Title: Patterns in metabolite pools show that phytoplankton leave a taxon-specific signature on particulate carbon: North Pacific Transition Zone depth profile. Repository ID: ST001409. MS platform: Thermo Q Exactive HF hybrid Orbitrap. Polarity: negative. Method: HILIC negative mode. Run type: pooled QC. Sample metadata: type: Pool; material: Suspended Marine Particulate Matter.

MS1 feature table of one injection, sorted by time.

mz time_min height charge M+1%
643.662 10.86 1.9e4 - -
780.012 10.86 1.9e4 - -
127.943 10.88 2.8e5 - -
382.487 10.88 2.6e5 - -
353.988 10.88 2.0e5 - -
252.974 10.88 1.8e5 - -
178.949 10.88 1.7e5 - -
302.982 10.88 1.4e5 - -
176.952 10.88 1.3e5 - -
465.986 10.88 1.2e5 - -
180.946 10.88 8.7e4 - -
571.992 10.88 7.3e4 - -
464.322 10.88 2.8e4 - -
247.981 10.88 2.3e4 - -
278.477 10.88 2.3e4 - -
182.943 10.88 2.2e4 - -
573.989 10.89 3.4e4 - -
345.131 10.94 4.0e5 - -
148.863 10.94 3.3e5 - -
126.903 10.94 2.7e5 - -
243.099 10.94 2.4e5 - -
130.888 10.94 2.0e5 - -
128.892 10.94 1.7e5 - -
118.050 10.94 1.4e5 - -
167.013 10.94 1.2e5 - -
163.043 10.94 1.1e5 - -
118.903 10.94 9.3e4 - -
162.842 10.95 2.9e5 - -
136.877 10.95 2.8e5 - -
164.839 10.95 2.7e5 - -
247.060 10.95 2.5e5 - -
138.875 10.95 2.3e5 - -
154.062 10.95 2.2e5 - -
170.996 10.95 2.1e5 - -
128.900 10.95 2.0e5 - -
217.030 10.95 1.7e5 - -
165.040 10.95 1.6e5 - -
82.953 10.95 1.3e5 - -
209.934 10.95 1.1e5 - -
162.839 10.95 8.5e4 - -
140.071 10.95 8.4e4 - -
191.019 10.95 8.0e4 - -
130.061 10.95 7.8e4 - -
129.018 10.95 6.3e4 - -
108.937 10.97 2.4e5 - -
197.808 10.97 2.2e5 - -
127.896 10.97 2.0e5 - -
304.017 10.97 1.7e5 - -
100.970 10.97 1.6e5 - -
227.558 10.97 1.5e5 - -
138.859 10.97 1.5e5 - -
61.026 10.97 1.4e5 - -
417.180 10.97 1.1e5 - -
252.885 10.97 1.1e5 - -
199.805 10.97 9.9e4 - -
157.015 10.97 7.2e4 - -
180.813 10.98 2.0e5 - -
195.811 10.98 1.7e5 - -
116.906 10.98 1.4e5 - -
170.833 10.98 1.1e5 - -
110.934 10.98 1.0e5 - -
140.919 11.00 2.0e5 - -
227.554 11.00 1.3e5 - -
95.979 11.00 1.1e5 - -
76.969 11.00 9.7e4 - -
172.957 11.00 5.8e4 - -
88.039 11.01 1.8e5 - -
135.944 11.01 8.4e4 - -
143.071 11.01 7.2e4 - -
178.815 11.03 3.3e5 - -
91.058 11.03 9.5e4 - -
213.073 11.03 7.5e4 - -
222.792 11.03 7.4e4 - -
155.059 11.04 4.0e5 - -
92.024 11.04 2.7e5 - -
156.943 11.04 1.2e5 - -
124.051 11.04 1.0e5 - -
143.034 11.04 6.8e4 - -
195.051 11.06 7.9e4 - -
176.817 11.07 2.0e5 - -
60.980 11.07 1.7e5 - -
256.237 11.07 1.1e5 - -
183.963 11.07 1.1e5 - -
181.966 11.09 2.9e5 - -
168.050 11.09 8.9e4 - -
60.957 11.11 2.4e5 - -
292.073 11.11 1.6e5 - -
136.051 11.12 2.3e5 - -
110.035 11.12 1.4e5 - -
98.024 11.12 9.1e4 - -
161.045 11.12 8.6e4 - -
61.027 11.14 2.5e5 - -
60.974 11.14 1.5e5 - -
85.028 11.14 1.1e5 - -
171.067 11.15 2.9e5 - -
157.051 11.15 2.9e5 - -
130.040 11.15 2.7e5 - -
120.056 11.15 2.6e5 - -
121.051 11.15 2.6e5 - -
148.051 11.15 2.5e5 - -
134.035 11.15 2.5e5 - -
128.032 11.15 2.1e5 - -
147.067 11.15 2.1e5 - -
133.051 11.15 1.9e5 - -
150.067 11.15 1.2e5 - -
138.019 11.15 1.1e5 - -
318.097 11.17 2.8e5 - -
335.096 11.17 2.2e5 - -
123.056 11.17 1.1e5 - -
171.006 11.17 1.1e5 - -
242.080 11.17 1.0e5 - -
226.054 11.17 9.8e4 - -
60.957 11.19 2.7e5 - -
271.005 11.19 2.6e5 - -
61.036 11.20 2.7e5 - -
117.018 11.22 1.5e5 - -
79.956 11.22 1.4e5 - -
80.974 11.23 1.1e5 - -
227.559 11.25 1.7e5 - -
61.009 11.26 1.4e5 - -
116.928 11.26 1.2e5 - -
142.916 11.29 2.0e5 - -
98.024 11.29 9.2e4 - -
173.828 11.31 1.5e5 - -
61.027 11.33 2.7e5 - -
60.974 11.33 1.4e5 - -
72.992 11.33 1.1e5 - -
157.015 11.33 9.7e4 - -
161.045 11.33 9.5e4 - -
162.960 11.34 9.1e4 - -
154.061 11.34 7.3e4 - -
134.894 11.36 2.8e5 - -
172.957 11.36 7.7e4 - -
120.056 11.40 2.1e5 - -
213.073 11.40 7.3e4 - -
224.013 11.42 1.9e5 - -
135.944 11.42 1.5e5 - -
116.928 11.44 2.2e5 - -
61.009 11.44 1.4e5 - -
127.896 11.45 3.5e5 - -
60.948 11.45 2.9e5 - -
61.036 11.45 2.4e5 - -
215.056 11.47 1.2e5 - -
195.811 11.47 8.9e4 - -
80.974 11.47 8.3e4 - -
82.040 11.48 2.1e5 - -
61.005 11.48 1.4e5 - -
197.808 11.48 8.8e4 - -
60.979 11.51 1.8e5 - -
136.051 11.51 1.8e5 - -
60.974 11.51 1.5e5 - -
249.970 11.53 1.2e5 - -
151.039 11.53 8.2e4 - -
118.903 11.53 8.1e4 - -
134.035 11.54 2.2e5 - -
95.024 11.54 1.5e5 - -
227.556 11.56 2.0e5 - -
115.003 11.57 3.1e5 - -
213.784 11.57 1.3e5 - -
124.051 11.57 1.2e5 - -
80.011 11.57 9.7e4 - -
195.051 11.57 8.2e4 - -
157.015 11.59 9.5e4 - -
98.024 11.61 8.3e4 - -
76.969 11.62 1.5e5 - -
61.010 11.64 1.7e5 - -
433.076 11.64 1.7e5 - -
131.045 11.64 1.2e5 - -
377.086 11.65 2.1e5 - -
388.123 11.65 1.9e5 - -
131.036 11.65 1.6e5 - -
82.029 11.65 1.6e5 - -
105.045 11.65 1.5e5 - -
72.992 11.65 8.5e4 - -
341.110 11.67 2.5e5 - -
352.147 11.67 2.1e5 - -
411.109 11.67 1.5e5 - -
143.071 11.67 1.2e5 - -
390.120 11.67 7.7e4 - -
375.132 11.68 1.6e5 - -
435.074 11.68 1.1e5 - -
143.034 11.68 6.7e4 - -
199.170 11.70 1.0e5 - -
135.029 11.70 9.6e4 - -
60.957 11.71 2.3e5 - -
121.051 11.71 1.7e5 - -
331.115 11.75 1.7e5 - -
159.067 11.75 1.4e5 - -
138.859 11.75 8.1e4 - -
61.004 11.76 1.7e5 - -
135.944 11.78 1.2e5 - -
103.998 11.79 2.7e5 - -
107.024 11.79 1.1e5 - -
61.027 11.82 2.8e5 - -
180.926 11.82 1.5e5 - -
60.975 11.82 1.3e5 - -
95.979 11.82 1.2e5 - -
166.957 11.82 9.3e4 - -
114.019 11.84 8.4e4 - -
157.015 11.86 1.2e5 - -
